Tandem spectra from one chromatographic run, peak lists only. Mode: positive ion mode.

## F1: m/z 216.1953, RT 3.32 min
216.1920 [100]; 100.0867 [13]; 198.2282 [10]; 199.2107 [9]; 104.1262 [2]; 175.1182 [1]; 86.1029 [1]; 158.1716 [1]

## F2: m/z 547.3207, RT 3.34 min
529.2982 [100]; 530.2897 [77]; 417.1205 [46]; 528.6196 [28]; 487.2244 [21]; 489.2043 [19]; 512.2841 [19]; 449.1323 [13]; 357.1523 [13]; 459.2708 [12]; 473.2794 [9]; 471.2213 [9]; 501.3996 [8]; 538.5963 [8]; 227.2040 [8]; 503.3065 [8]; 405.2248 [7]; 343.2268 [6]; 470.2738 [6]; 123.0095 [6]; 511.1854 [6]; 431.2609 [5]; 303.2504 [5]; 211.2090 [5]; 228.0815 [5]; 401.2524 [5]; 427.2195 [5]; 443.2378 [5]; 415.2206 [5]; 177.2042 [5]; 457.2469 [5]; 362.0342 [4]; 267.2381 [4]; 279.1833 [4]; 485.3730 [4]; 385.1164 [4]

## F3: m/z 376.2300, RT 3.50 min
359.1603 [100]; 157.0734 [44]; 98.9961 [36]; 341.1586 [35]; 358.2788 [20]; 169.0660 [10]; 97.0337 [10]; 113.0585 [9]; 115.0868 [9]; 299.0945 [8]; 316.2529 [7]; 123.1295 [7]; 301.1174 [6]; 141.1185 [6]; 340.2246 [5]; 317.2415 [5]; 331.2664 [5]; 111.1262 [5]; 313.3231 [4]

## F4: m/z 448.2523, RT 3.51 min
431.1987 [100]; 430.2994 [35]; 318.1931 [33]; 413.1956 [29]; 169.0498 [27]; 115.1217 [17]; 99.0456 [16]; 141.1327 [15]; 123.0209 [14]; 371.1403 [14]; 97.0956 [11]; 113.0273 [11]; 157.0897 [11]; 101.0571 [11]; 109.0580 [10]; 385.2464 [10]; 412.4953 [9]; 124.9996 [8]; 137.0841 [7]; 229.0898 [7]; 388.3222 [7]; 204.1560 [7]; 179.2037 [7]; 111.0602 [7]; 402.9086 [7]; 167.1017 [6]; 243.1316 [6]; 397.2056 [6]; 381.3256 [5]; 429.4125 [5]; 301.2702 [5]; 183.1377 [5]; 187.0198 [5]; 165.0314 [5]; 139.1260 [5]; 392.1861 [4]

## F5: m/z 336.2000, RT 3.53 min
318.2321 [100]; 319.2026 [55]; 300.2046 [23]; 278.2643 [21]; 276.2082 [14]; 123.1483 [12]; 248.1487 [11]; 292.2211 [11]; 301.2234 [11]; 97.0973 [10]; 99.1149 [10]; 290.2240 [10]; 294.2655 [9]; 111.0571 [9]; 115.1351 [8]; 141.1560 [8]; 157.2003 [7]; 273.0425 [7]; 221.9568 [6]; 169.1385 [6]; 137.1257 [6]; 238.1922 [6]; 178.2135 [5]; 215.1009 [5]; 164.1654 [5]; 173.1180 [5]; 218.1485 [5]; 113.1319 [5]; 150.0555 [5]; 131.0955 [5]; 291.1645 [4]; 139.1372 [4]; 155.0555 [4]

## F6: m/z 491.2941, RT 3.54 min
474.3513 [100]; 475.2325 [62]; 362.2025 [38]; 432.3173 [26]; 457.3082 [22]; 113.0240 [20]; 123.0323 [17]; 473.4330 [17]; 111.0650 [10]; 157.0912 [10]; 248.2324 [10]; 345.2271 [8]; 115.0639 [8]; 137.1694 [7]; 456.3955 [7]; 125.0676 [7]; 425.3345 [7]; 429.2479 [6]; 483.5002 [6]; 99.0534 [6]; 433.2272 [6]; 151.1090 [6]; 139.0508 [6]; 447.3155 [6]; 183.1564 [6]; 319.1510 [6]; 169.1571 [6]; 434.2618 [5]; 180.9866 [5]; 404.3198 [5]; 477.2431 [5]; 417.4383 [5]; 287.1446 [5]; 131.1017 [5]; 441.2199 [5]; 141.1452 [5]

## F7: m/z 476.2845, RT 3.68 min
459.3254 [100]; 460.2884 [59]; 417.2218 [23]; 442.1875 [10]; 441.3192 [9]; 347.2888 [9]; 419.2640 [8]; 433.3199 [8]; 123.1624 [8]; 431.4338 [7]; 458.4020 [7]; 389.4073 [7]; 377.3155 [7]; 363.2802 [6]; 357.1478 [6]; 403.2031 [5]; 346.2603 [5]; 400.3577 [5]; 421.1889 [5]; 319.2499 [4]; 215.0778 [4]; 415.3085 [4]; 379.2109 [4]

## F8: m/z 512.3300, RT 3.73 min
184.0730 [100]; 512.3333 [70]; 104.1066 [40]; 494.3235 [14]

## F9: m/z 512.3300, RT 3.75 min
494.3119 [100]; 184.0676 [28]; 495.2988 [12]

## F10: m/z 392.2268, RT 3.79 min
375.1772 [100]; 374.3193 [84]; 357.1534 [25]; 157.0928 [24]; 113.0236 [23]; 99.0709 [22]; 97.0914 [17]; 332.3568 [15]; 115.1393 [15]; 346.3958 [13]; 280.2414 [12]; 341.2643 [11]; 329.3321 [11]; 262.2068 [11]; 111.1114 [9]; 109.1303 [8]; 169.1100 [8]; 141.1487 [7]; 125.1251 [7]; 149.1627 [7]; 137.1532 [7]; 171.1864 [6]; 167.1573 [6]; 315.2604 [6]; 334.3584 [5]; 278.1690 [5]; 271.1946 [5]; 384.1793 [5]; 227.1347 [5]; 204.2139 [5]; 205.1888 [5]; 347.2654 [5]; 243.2972 [4]; 151.1198 [4]; 131.0641 [4]; 348.2712 [4]

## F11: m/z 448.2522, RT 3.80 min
431.2325 [100]; 430.4221 [40]; 318.2403 [31]; 413.1799 [31]; 169.1397 [25]; 99.0748 [20]; 97.0659 [17]; 123.0640 [16]; 109.0668 [16]; 157.0851 [15]; 113.0392 [14]; 115.0412 [14]; 371.3323 [14]; 140.9785 [11]; 204.1460 [9]; 429.2482 [9]; 111.0636 [9]; 137.0290 [8]; 392.1488 [8]; 125.1610 [7]; 381.2423 [7]; 403.2683 [7]; 385.3098 [7]; 243.1559 [7]; 388.1862 [6]; 101.1158 [6]; 171.1703 [6]; 301.2633 [6]; 395.2072 [6]; 397.3596 [5]; 155.1216 [5]; 412.0975 [5]; 139.0870 [5]; 95.1040 [5]; 153.0960 [4]; 227.2090 [4]

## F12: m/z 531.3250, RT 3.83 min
513.2324 [100]; 514.3582 [95]; 401.2611 [44]; 496.3263 [32]; 443.2124 [28]; 473.3390 [28]; 471.2047 [22]; 255.0972 [15]; 341.2574 [13]; 271.2087 [13]; 487.2498 [13]; 325.2628 [12]; 499.3471 [11]; 433.0523 [11]; 485.3885 [11]; 455.2869 [11]; 522.2339 [11]; 309.1764 [11]; 454.3997 [10]; 253.1902 [10]; 457.1953 [10]; 269.0821 [10]; 327.1484 [10]; 495.4412 [10]; 343.0705 [9]; 417.2790 [9]; 285.1823 [8]; 427.1952 [8]; 364.9378 [8]; 287.2167 [8]; 480.1936 [8]; 469.3026 [8]; 387.2490 [7]; 157.1293 [7]; 195.1422 [7]; 211.1725 [7]

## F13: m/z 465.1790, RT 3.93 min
433.1793 [100]; 387.1888 [64]; 409.1211 [40]

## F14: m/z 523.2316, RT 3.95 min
465.2459 [100]; 505.3436 [90]; 463.2002 [61]; 504.5326 [54]; 435.3295 [26]; 393.3042 [25]; 409.2915 [20]; 365.2024 [20]; 477.3818 [19]; 349.1604 [19]; 506.4247 [18]; 295.1050 [17]; 279.1874 [17]; 423.3362 [16]; 337.0661 [16]; 487.4076 [15]; 351.2362 [14]; 335.2504 [14]; 321.2504 [13]; 461.3753 [13]; 309.2541 [13]; 421.2720 [12]; 293.1548 [12]; 323.2320 [12]; 307.1514 [12]; 237.2210 [12]; 425.1693 [11]; 251.1816 [10]; 377.2702 [10]; 479.3610 [10]; 277.1977 [10]; 449.0947 [10]; 267.2247 [10]; 392.2903 [8]; 511.7953 [8]; 514.3959 [8]

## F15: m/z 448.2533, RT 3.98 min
431.1994 [100]; 430.4164 [38]; 318.1570 [36]; 413.1492 [26]; 168.9980 [24]; 392.1213 [22]; 99.0077 [14]; 97.0415 [14]; 109.0736 [14]; 115.0066 [14]; 141.0812 [12]; 429.3495 [12]; 123.0372 [12]; 204.0773 [11]; 113.0279 [11]; 157.0580 [11]; 381.1614 [9]; 111.0289 [9]; 403.2246 [9]; 274.1798 [7]; 397.2146 [7]; 371.2261 [7]; 131.0564 [6]; 127.0117 [6]; 391.1758 [6]; 139.0825 [6]; 187.1226 [6]; 125.0787 [6]; 301.1955 [6]; 273.1147 [6]; 412.3055 [6]; 388.1798 [5]; 243.1072 [5]; 385.2116 [5]; 179.0623 [5]; 153.1306 [5]

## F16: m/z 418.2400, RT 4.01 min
401.1543 [100]; 383.1235 [26]; 400.3134 [15]; 99.0770 [11]; 341.1073 [11]; 157.0397 [9]; 113.0894 [8]; 358.2050 [7]; 123.0257 [6]; 169.1205 [5]; 399.4708 [5]; 373.1436 [5]; 97.0158 [5]

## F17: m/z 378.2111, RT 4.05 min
360.2382 [100]; 99.0748 [81]; 361.2621 [80]; 157.0159 [56]; 97.0644 [53]; 115.1308 [51]; 123.0721 [44]; 141.1074 [41]; 113.0919 [40]; 248.1503 [39]; 322.0642 [28]; 318.2103 [26]; 343.2888 [26]; 111.1390 [24]; 95.1142 [16]; 101.1047 [16]; 139.1252 [13]; 315.2264 [13]; 231.2290 [12]; 125.1352 [12]; 257.1507 [11]; 159.0613 [11]; 316.2363 [10]; 320.2512 [10]; 171.1995 [9]; 136.9092 [9]; 348.1448 [9]; 342.2245 [8]; 311.2141 [7]; 142.1786 [7]; 319.2390 [7]; 306.1881 [7]; 153.1783 [6]; 219.9808 [6]; 155.1649 [6]; 143.0905 [6]

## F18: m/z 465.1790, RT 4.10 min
433.1611 [100]; 387.2098 [66]; 409.1385 [36]

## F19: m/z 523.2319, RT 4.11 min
465.1579 [100]; 505.3241 [23]; 463.3767 [15]; 504.5088 [13]; 393.3037 [9]; 506.2686 [8]; 423.3406 [7]; 435.3372 [7]; 265.1943 [6]; 365.2227 [6]; 449.3390 [5]; 409.3120 [5]; 351.2902 [5]; 477.4169 [4]

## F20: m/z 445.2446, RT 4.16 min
427.2362 [100]; 428.3073 [71]; 429.0504 [39]; 436.7345 [30]; 385.2193 [17]; 357.1003 [14]; 371.1814 [12]; 271.2353 [11]; 409.4639 [11]; 426.3095 [11]; 399.4569 [11]; 313.1213 [11]; 387.2484 [9]; 410.2854 [9]; 237.1320 [9]; 401.2366 [7]; 381.3451 [7]; 325.2192 [6]; 347.1954 [6]; 195.0682 [6]; 403.4110 [6]; 339.1657 [6]; 255.1754 [6]; 123.0912 [5]; 315.1416 [5]; 369.2885 [5]; 341.1080 [5]; 383.2301 [5]; 223.0999 [5]; 330.9976 [5]; 317.2032 [5]; 299.1657 [5]; 307.2868 [4]; 239.1136 [4]; 327.2292 [4]; 269.2224 [4]

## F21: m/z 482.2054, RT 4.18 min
465.2412 [100]; 464.3201 [32]; 463.3287 [12]; 422.2546 [9]; 421.2787 [7]; 419.3296 [5]; 367.1982 [5]; 393.2887 [5]; 446.5266 [4]; 423.1533 [4]; 394.2892 [4]; 309.1958 [4]

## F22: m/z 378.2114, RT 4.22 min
360.2253 [100]; 361.1920 [90]; 115.1111 [67]; 99.0457 [59]; 113.0782 [59]; 248.2104 [57]; 157.1046 [53]; 96.9923 [51]; 322.0454 [49]; 141.1179 [44]; 123.0220 [32]; 101.0938 [31]; 111.1260 [27]; 137.1482 [25]; 109.1483 [24]; 321.1364 [21]; 95.0520 [19]; 93.1224 [16]; 85.1170 [15]; 125.0544 [14]; 142.1001 [14]; 343.2514 [13]; 348.0984 [11]; 171.2127 [11]; 153.1408 [10]; 155.0866 [10]; 359.3094 [10]; 319.2215 [10]; 332.2721 [10]; 363.1861 [10]; 130.9726 [10]; 318.2356 [10]; 179.1500 [10]; 91.1067 [9]; 117.0033 [9]; 165.1151 [8]

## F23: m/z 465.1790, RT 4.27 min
433.1924 [100]; 387.1944 [63]; 409.1010 [50]; 331.1584 [4]

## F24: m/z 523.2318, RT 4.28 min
465.1966 [100]; 505.3600 [39]; 463.2522 [11]; 435.3178 [9]; 466.0143 [7]; 307.2499 [6]; 487.3572 [6]; 293.2437 [6]; 506.4009 [5]; 335.2120 [5]; 393.2214 [5]; 321.1710 [5]; 309.1982 [5]; 421.2538 [4]; 319.2705 [4]; 279.0960 [4]; 295.2325 [4]; 407.3540 [4]; 349.2426 [4]

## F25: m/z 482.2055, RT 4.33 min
465.2382 [100]; 464.2777 [13]; 463.2972 [6]

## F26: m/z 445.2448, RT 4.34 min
427.2695 [100]; 428.2681 [49]; 429.1250 [38]; 436.7219 [29]; 409.3118 [15]; 399.2411 [12]; 357.2042 [11]; 385.0345 [10]; 387.1612 [10]; 313.0129 [10]; 426.1268 [10]; 347.1040 [9]; 315.2909 [9]; 381.3860 [8]; 389.2850 [8]; 410.2044 [7]; 241.1093 [7]; 253.1315 [6]; 283.2149 [6]; 417.2075 [6]; 271.2404 [6]; 168.9848 [5]; 255.1894 [5]; 301.2549 [5]; 195.0844 [4]; 345.2112 [4]; 401.2404 [4]; 382.3008 [4]; 339.2491 [4]; 400.4381 [4]

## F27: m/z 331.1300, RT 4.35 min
275.0326 [100]; 175.0168 [64]; 231.0699 [36]; 313.2328 [14]; 83.0627 [10]; 180.9772 [8]; 227.0222 [8]

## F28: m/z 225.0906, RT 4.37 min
197.0927 [100]; 225.0943 [80]; 165.0450 [29]; 207.2048 [5]

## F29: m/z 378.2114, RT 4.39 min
322.0565 [100]; 360.2418 [75]; 361.2465 [49]; 321.0182 [47]; 99.0643 [36]; 248.2161 [32]; 115.0688 [31]; 97.1027 [31]; 113.1443 [29]; 157.0945 [28]; 141.0396 [23]; 147.0587 [17]; 123.0796 [16]; 348.1632 [16]; 343.2776 [14]; 342.3205 [12]; 142.1802 [11]; 137.1666 [10]; 318.2173 [10]; 290.3263 [9]; 336.2967 [8]; 231.1686 [8]; 139.1073 [7]; 125.0105 [7]; 117.0676 [6]; 151.1962 [6]; 171.1280 [5]; 153.1707 [5]; 169.0371 [5]; 148.0730 [5]; 319.3371 [5]; 323.0633 [5]; 121.1396 [5]; 232.0710 [5]; 220.1279 [4]; 228.1466 [4]

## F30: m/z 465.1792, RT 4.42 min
433.1573 [100]; 387.2397 [66]; 409.1576 [37]

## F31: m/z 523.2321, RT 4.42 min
465.2081 [100]; 463.3550 [7]; 505.5182 [7]; 504.8526 [4]

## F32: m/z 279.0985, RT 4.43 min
279.0998 [100]; 137.0965 [2]; 109.1008 [1]; 121.1011 [1]; 261.2200 [1]; 261.1811 [1]; 123.0800 [1]; 135.1166 [1]; 177.1281 [1]; 95.0856 [1]; 137.1326 [1]; 219.1023 [1]; 191.1039 [1]; 139.1107 [1]; 139.0753 [1]; 149.1313 [1]; 123.1169 [1]; 151.1130 [1]; 219.1752 [1]; 109.0646 [1]; 233.1159 [1]; 111.0806 [1]; 159.1152 [1]; 161.1310 [1]; 181.1202 [1]; 125.0972 [1]; 95.9983 [1]; 137.1138 [1]; 163.9736 [1]; 114.0358 [1]; 224.8357 [1]

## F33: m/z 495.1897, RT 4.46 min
439.1646 [100]; 369.2399 [11]

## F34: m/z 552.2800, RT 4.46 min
465.2112 [100]; 534.4822 [9]; 533.6123 [6]; 535.2787 [5]

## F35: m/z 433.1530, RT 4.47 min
377.0423 [100]; 321.0373 [21]; 347.0575 [5]

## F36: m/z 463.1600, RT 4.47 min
407.1013 [100]; 463.1635 [28]; 351.0391 [20]; 275.0078 [14]

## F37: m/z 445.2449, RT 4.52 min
427.2083 [100]; 428.1655 [44]; 429.0614 [36]; 436.8139 [22]; 410.2154 [17]; 409.1896 [13]; 385.1981 [11]; 255.2537 [8]; 331.2140 [7]; 257.0793 [6]; 371.2147 [6]; 253.2228 [6]; 314.9864 [5]; 325.3142 [5]; 399.3787 [5]; 199.0926 [5]; 307.1926 [4]; 239.1066 [4]; 123.0170 [4]; 382.4069 [4]; 437.4291 [4]; 394.2432 [4]

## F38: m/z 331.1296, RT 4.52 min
275.0918 [100]; 175.0121 [70]; 231.0602 [42]; 83.0817 [10]; 313.1955 [9]; 227.0485 [8]; 181.0195 [7]; 101.1246 [4]

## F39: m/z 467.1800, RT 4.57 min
435.1588 [100]; 333.1352 [68]; 467.1832 [63]; 389.1985 [53]; 379.0958 [30]; 332.1316 [22]; 331.1293 [16]; 411.1235 [11]; 378.0921 [10]; 371.1864 [9]; 387.1971 [8]; 449.1758 [5]; 317.3767 [5]; 434.1519 [5]; 136.1220 [4]; 455.1138 [4]

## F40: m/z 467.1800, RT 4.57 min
434.1814 [100]; 435.1498 [96]; 388.2469 [61]; 389.1900 [57]; 410.1322 [22]; 411.1117 [18]; 387.2058 [12]; 433.1936 [10]; 409.1362 [6]

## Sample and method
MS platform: LTQ Velos ETD
Run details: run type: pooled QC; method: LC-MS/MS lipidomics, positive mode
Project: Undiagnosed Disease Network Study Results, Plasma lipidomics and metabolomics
